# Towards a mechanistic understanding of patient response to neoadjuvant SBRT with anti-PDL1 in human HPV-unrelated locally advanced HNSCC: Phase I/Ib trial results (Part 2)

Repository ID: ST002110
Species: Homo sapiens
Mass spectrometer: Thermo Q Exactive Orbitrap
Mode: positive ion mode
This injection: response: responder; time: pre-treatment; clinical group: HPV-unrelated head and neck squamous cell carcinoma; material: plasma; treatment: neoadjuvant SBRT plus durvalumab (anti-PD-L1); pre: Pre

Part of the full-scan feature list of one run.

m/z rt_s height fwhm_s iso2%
159.962 240 6.8e4 20 -
212.991 240 6.3e4 5 -
240.039 240 6.2e4 3 -
89.011 240 1.5e5 3 -
189.980 240 1.4e5 19 -
165.994 240 1.1e5 11 -
170.980 240 1.0e5 5 -
176.492 240 8.2e4 3 -
304.891 241 4.3e5 14 -
234.956 241 2.9e5 17 -
105.091 241 1.3e5 26 -
167.991 241 1.1e5 9 -
129.954 241 9.3e4 11 -
211.004 241 6.9e4 3 -
135.992 241 3.1e5 17 -
81.520 241 2.8e5 9 -
166.004 241 2.5e5 11 -
142.962 241 1.5e5 11 -
170.985 241 1.4e5 7 -
166.476 241 1.3e5 6 -
96.011 241 7.9e4 3 -
184.933 241 7.3e4 11 -
112.986 241 6.8e4 5 -
168.995 241 5.5e4 4 -
112.522 241 7.4e4 4 -
303.900 241 6.4e4 6 -
109.989 242 1.4e5 19 -
228.986 242 9.1e4 3 -
347.012 242 6.9e4 14 -
251.929 242 6.4e4 8 -
98.961 242 3.6e5 9 -
145.035 242 1.8e5 26 -
138.980 242 7.3e4 6 -
229.011 242 6.8e4 5 -
73.532 242 6.5e4 10 -
95.973 242 6.2e4 2 -
247.467 242 4.9e4 2 -
113.518 242 1.0e5 3 -
125.956 242 8.0e4 6 -
404.816 242 6.0e4 4 -
138.480 243 2.5e5 9 -
155.974 243 1.9e5 21 -
144.043 243 9.2e4 15 -
78.999 243 6.4e4 2 -
125.038 243 6.4e4 13 -
193.006 243 6.2e4 3 -
117.028 243 3.8e5 2 -
125.964 243 2.3e5 21 -
267.901 243 1.4e5 9 -
326.880 243 6.9e4 5 -
191.978 243 6.4e4 12 -
94.547 243 7.3e4 10 -
120.015 243 6.9e4 3 -
131.023 243 6.4e4 4 -
96.960 244 3.3e5 1 -
142.987 244 1.5e5 6 -
172.996 244 8.6e4 17 -
169.997 244 2.0e5 24 -
276.896 244 1.7e5 16 -
188.512 244 1.2e5 5 -
237.954 244 8.3e4 3 -
277.965 244 7.5e4 11 -
217.985 244 7.0e4 3 -
117.934 244 6.2e4 12 -
108.523 244 6.0e4 5 -
251.074 244 5.8e4 4 -
115.527 244 5.4e4 3 -
354.285 244 4.9e4 3 -
114.517 244 4.5e4 4 -
91.507 244 1.3e5 6 -
170.469 244 6.4e4 4 -
250.075 244 6.2e4 7 -
308.887 244 5.2e4 6 -
72.937 245 2.4e5 4 -
205.045 245 1.4e5 15 -
214.003 245 1.4e5 17 -
184.961 245 1.0e5 15 -
217.998 245 1.0e5 16 -
129.951 245 9.7e4 18 -
112.522 245 6.9e4 9 -
247.467 245 5.1e4 3 -
210.024 245 4.1e5 15 -
96.961 245 3.2e5 6 -
126.955 245 2.7e5 19 -
156.966 245 2.1e5 20 -
185.115 245 1.8e5 17 -
217.954 245 1.7e5 12 -
295.896 245 1.5e5 17 -
306.891 245 1.4e5 8 -
191.956 245 1.2e5 12 -
204.967 245 9.2e4 24 -
297.861 245 9.2e4 13 -
191.996 245 8.5e4 8 -
101.011 245 8.3e4 6 -
164.006 245 7.2e4 11 -
313.853 245 6.6e4 4 -
325.860 245 6.3e4 5 -
215.009 245 6.0e4 8 -
176.996 245 5.3e4 3 -
124.041 245 5.1e4 4 -
536.165 245 4.7e4 2 -
224.076 246 3.2e5 13 -
164.001 246 7.0e4 15 -
184.485 246 6.6e4 7 -
255.231 246 4.1e4 2 -
192.990 246 1.1e5 10 -
235.973 246 1.1e5 10 -
170.981 246 1.0e5 11 -
149.966 246 7.6e4 19 -
112.986 246 5.9e4 6 -
190.050 246 5.3e4 22 -
183.985 247 1.3e5 5 -
107.517 247 6.5e4 3 -
188.997 247 1.8e5 15 -
204.024 247 1.4e5 15 -
113.518 247 1.2e5 4 -
236.938 247 1.1e5 13 -
285.867 247 5.0e4 8 -
180.044 247 4.3e4 5 -
164.995 247 1.3e5 11 -
332.977 247 4.7e4 2 -
189.997 248 1.4e5 19 -
219.019 248 4.1e4 2 -
121.971 248 8.9e4 16 -
84.066 248 3.8e4 3 -
191.992 248 9.2e4 17 -
105.520 248 6.2e4 4 -
196.091 248 4.1e4 5 -
211.004 249 3.7e4 3 -
228.232 249 3.5e4 2 -
84.057 249 2.8e5 2 -
98.984 249 1.8e5 37 -
138.991 249 1.1e5 5 -
209.003 249 4.3e4 10 -
217.985 249 4.1e4 2 -
298.859 249 4.1e4 3 -
315.929 249 3.8e4 3 -
197.992 250 3.2e5 17 -
162.002 250 1.7e5 14 -
333.914 250 7.2e4 12 -
243.986 250 7.0e4 9 -
632.807 250 6.8e4 16 -
279.894 250 6.2e4 6 -
180.034 250 5.9e4 15 -
112.987 250 5.4e4 5 -
229.011 250 5.2e4 11 -
289.889 250 5.1e4 8 -
297.897 250 4.0e4 2 -
284.834 250 3.8e4 2 -
170.978 250 3.6e4 6 -
81.053 250 4.2e4 2 -
68.993 250 1.7e5 7 -
240.987 250 6.3e4 13 -
202.973 250 5.9e4 8 -
161.003 251 1.7e5 18 -
99.055 251 3.9e4 4 -
180.964 251 6.8e4 14 -
224.128 251 4.1e4 12 -
289.980 251 3.7e4 2 -
120.025 252 1.0e5 7 -
107.517 252 5.3e4 2 -
189.959 252 3.0e5 22 -
303.883 252 1.0e5 17 -
324.883 252 4.9e4 17 -
332.916 252 4.1e4 2 -
118.065 252 3.5e4 5 -
205.009 252 3.1e4 6 -
230.982 253 7.3e4 17 -
176.927 253 5.7e4 16 -
636.759 253 3.7e4 20 -
113.060 253 3.6e4 3 -
149.060 253 3.6e4 2 -
184.485 253 3.3e4 4 -
192.062 253 3.0e4 3 -
163.998 253 1.2e5 16 -
278.897 253 5.2e4 16 -
142.123 253 3.8e4 14 -
187.984 253 3.5e4 10 -
238.927 253 3.2e4 7 -
168.016 253 3.1e4 6 -
184.933 253 2.7e4 2 -
130.050 253 3.8e4 3 -
191.001 255 3.1e4 3 -
113.007 255 2.5e4 3 -
98.016 255 3.8e4 6 -
183.029 255 3.1e4 3 -
81.053 255 3.1e4 2 -
130.533 256 3.7e5 1 -
298.895 256 2.8e4 4 -
181.996 256 4.0e4 5 -
101.011 256 3.2e4 2 -
143.070 256 2.4e4 2 -
125.038 257 3.0e4 6 -
172.018 257 2.6e4 4 -
141.989 257 8.6e4 11 -
236.956 257 7.2e4 23 -
289.889 257 4.1e4 13 -
202.974 257 3.8e4 3 -
344.014 257 3.4e4 6 -
116.107 257 2.7e4 6 -
118.065 257 3.1e4 14 -
193.930 257 3.0e4 4 -
323.884 258 4.4e4 7 -
212.003 258 3.3e4 6 -
122.060 258 3.2e4 8 -
152.071 258 3.1e4 32 -
184.946 258 2.9e4 3 -
170.981 258 2.8e4 3 -
199.169 258 2.3e4 3 -
183.985 259 5.3e4 6 -
91.009 259 3.4e4 6 -
193.977 259 2.9e4 2 -
112.520 260 1.7e5 3 -
159.006 260 3.2e4 8 -
118.527 260 3.1e4 5 -
191.001 260 2.8e4 2 -
165.994 260 2.7e4 7 -
139.112 260 2.5e4 3 -
153.011 261 2.8e4 3 -
143.107 262 2.4e4 3 -
166.981 262 2.1e4 4 -
112.519 262 1.6e5 3 -
199.999 262 3.9e4 5 -
101.011 262 3.8e4 3 -
123.117 262 2.4e4 5 -
94.065 262 3.0e4 11 -
179.990 263 3.0e4 3 -
240.987 263 2.9e4 4 -
101.011 263 3.9e4 3 -
117.102 263 2.9e4 6 -
96.044 263 2.8e4 14 -
185.154 263 2.1e4 4 -
157.122 264 2.5e4 2 -
187.960 264 2.7e4 6 -
110.522 265 3.0e5 3 -
195.138 265 2.7e4 3 -
221.994 265 3.3e4 3 -
113.107 265 3.2e4 4 -
194.117 265 3.0e4 8 -
159.006 265 3.0e4 26 -
198.978 265 2.7e4 7 -
285.909 265 2.5e4 4 -
144.138 265 2.4e4 4 -
112.520 266 1.3e5 10 -
157.948 266 3.5e4 30 -
323.884 266 3.3e4 7 -
129.054 266 3.2e4 17 -
148.933 266 3.1e4 23 -
101.011 266 4.4e4 6 -
103.956 266 2.6e4 4 -
102.509 267 3.6e4 14 -
70.013 267 2.5e4 3 -
125.060 267 2.5e4 8 -
157.994 267 6.3e4 6 -
657.819 267 3.5e4 6 -
229.011 267 3.1e4 9 -
142.123 267 2.8e4 6 -
128.971 267 2.8e4 23 -
127.087 267 2.7e4 15 -
179.990 267 2.7e4 3 -
200.018 267 2.5e4 3 -
86.084 268 3.3e4 39 -
116.082 268 3.1e4 12 -
217.959 268 3.0e4 6 -
193.930 268 2.2e4 4 -
243.986 268 3.3e4 10 -
136.022 269 2.6e4 13 -
118.527 269 3.2e4 4 -
144.138 269 2.4e4 2 -
118.028 270 3.2e4 10 -
113.107 270 3.0e4 3 -
212.003 270 3.0e4 13 -
83.085 270 2.6e4 6 -
227.200 270 2.1e4 4 -
197.117 270 2.1e4 6 -
132.066 270 2.1e4 6 -
305.017 270 2.0e4 3 -
328.915 271 2.2e4 3 -
70.013 271 2.1e4 4 -
209.154 271 2.0e4 3 -
252.943 272 2.0e4 2 -
163.940 272 1.7e4 3 -
101.012 272 4.3e4 6 -
153.033 272 2.7e4 11 -
221.994 272 2.4e4 4 -
166.980 272 2.2e4 3 -
101.096 273 1.9e4 5 -
112.076 273 1.8e4 3 -
101.011 274 3.6e4 11 -
142.123 274 2.4e4 7 -
173.081 274 2.2e4 4 -
505.906 276 3.0e4 27 -
199.975 276 2.6e4 3 -
155.070 276 2.5e4 6 -
207.985 276 2.3e4 6 -
99.014 276 1.3e5 3 -
110.522 276 1.3e5 7 -
217.959 276 3.2e4 6 -
95.044 276 2.8e4 4 -
124.039 276 2.7e4 9 -
195.138 276 2.2e4 4 -
144.102 276 2.7e4 11 -
636.759 276 2.2e4 8 -
296.863 277 3.1e4 10 -
127.112 277 2.4e4 8 -
185.154 277 2.3e4 10 -
111.044 277 2.4e4 20 -
175.024 277 2.4e4 13 -
173.117 277 1.9e4 3 -
129.091 278 2.3e4 11 -
105.520 278 2.6e4 4 -
163.940 278 2.8e4 20 -
101.096 278 2.3e4 2 -
99.014 279 1.1e5 3 -
129.055 280 3.0e4 6 -
126.055 280 3.0e4 13 -
153.938 280 2.4e4 3 -
132.066 280 2.3e4 8 -
660.838 280 5.6e4 29 -
533.938 280 3.6e4 6 -
217.959 280 3.0e4 6 -
136.925 280 3.0e4 9 -
113.107 280 3.0e4 4 -
325.220 280 2.8e4 7 -
326.937 280 2.7e4 7 -
173.081 280 2.5e4 11 -
170.949 280 2.5e4 6 -
252.943 280 2.3e4 10 -
159.945 280 2.3e4 5 -
344.014 280 2.3e4 5 -
118.943 280 2.2e4 3 -
84.960 280 2.0e4 5 -
212.003 281 2.6e4 2 -
125.961 281 2.5e4 15 -
221.994 281 2.2e4 11 -
193.999 281 2.1e4 6 -
129.018 281 2.7e4 12 -
187.931 281 2.3e4 4 -
166.981 281 2.2e4 6 -
156.077 281 1.9e4 3 -
139.039 281 2.3e4 14 -
145.960 281 2.2e4 2 -
155.070 282 2.5e4 3 -
165.091 282 2.2e4 5 -
97.040 282 2.7e4 13 -
147.029 283 2.9e4 9 -
157.994 283 3.1e4 3 -
115.095 283 2.1e4 7 -
252.175 283 1.9e4 4 -
212.003 284 2.1e4 2 -
101.011 284 3.9e4 10 -
136.022 284 2.1e4 5 -
111.080 284 2.1e4 18 -
112.520 285 6.2e4 5 -
125.530 285 3.3e4 7 -
70.013 285 2.1e4 3 -
110.522 286 9.2e4 5 -
217.959 286 2.4e4 2 -
185.153 286 2.3e4 15 -
159.084 286 2.2e4 7 -
144.961 286 2.1e4 4 -
109.022 286 8.9e4 11 -
105.520 286 2.5e4 4 -
68.993 286 2.0e4 2 -
153.938 286 1.9e4 7 -
101.011 286 3.9e4 5 -
129.054 286 3.0e4 5 -
148.933 286 2.7e4 13 -
118.527 286 2.3e4 3 -
324.883 286 2.1e4 6 -
195.138 286 1.9e4 5 -
208.039 286 1.8e4 3 -
145.960 287 1.9e4 4 -
111.044 287 2.5e4 2 -
209.153 287 2.4e4 17 -
371.019 287 2.4e4 12 -
129.091 287 2.4e4 8 -
173.117 287 2.1e4 4 -
79.996 287 1.8e4 4 -
170.949 288 3.3e4 6 -
129.054 288 2.9e4 3 -
110.009 288 2.7e4 14 -
267.901 288 2.5e4 4 -
278.897 288 2.3e4 5 -
155.070 288 2.2e4 6 -
132.035 288 3.3e4 13 -
102.508 290 2.8e4 13 -
100.024 290 2.0e4 5 -
129.054 291 2.4e4 3 -
128.971 291 1.9e4 3 -
252.174 291 1.6e4 3 -
197.117 291 2.0e4 4 -
157.948 291 1.9e4 5 -
213.185 292 2.2e4 5 -
112.520 292 6.7e4 7 -
187.931 292 2.9e4 4 -
132.066 293 3.4e4 8 -
170.949 293 2.7e4 5 -
144.043 293 2.5e4 2 -
159.084 293 2.4e4 4 -
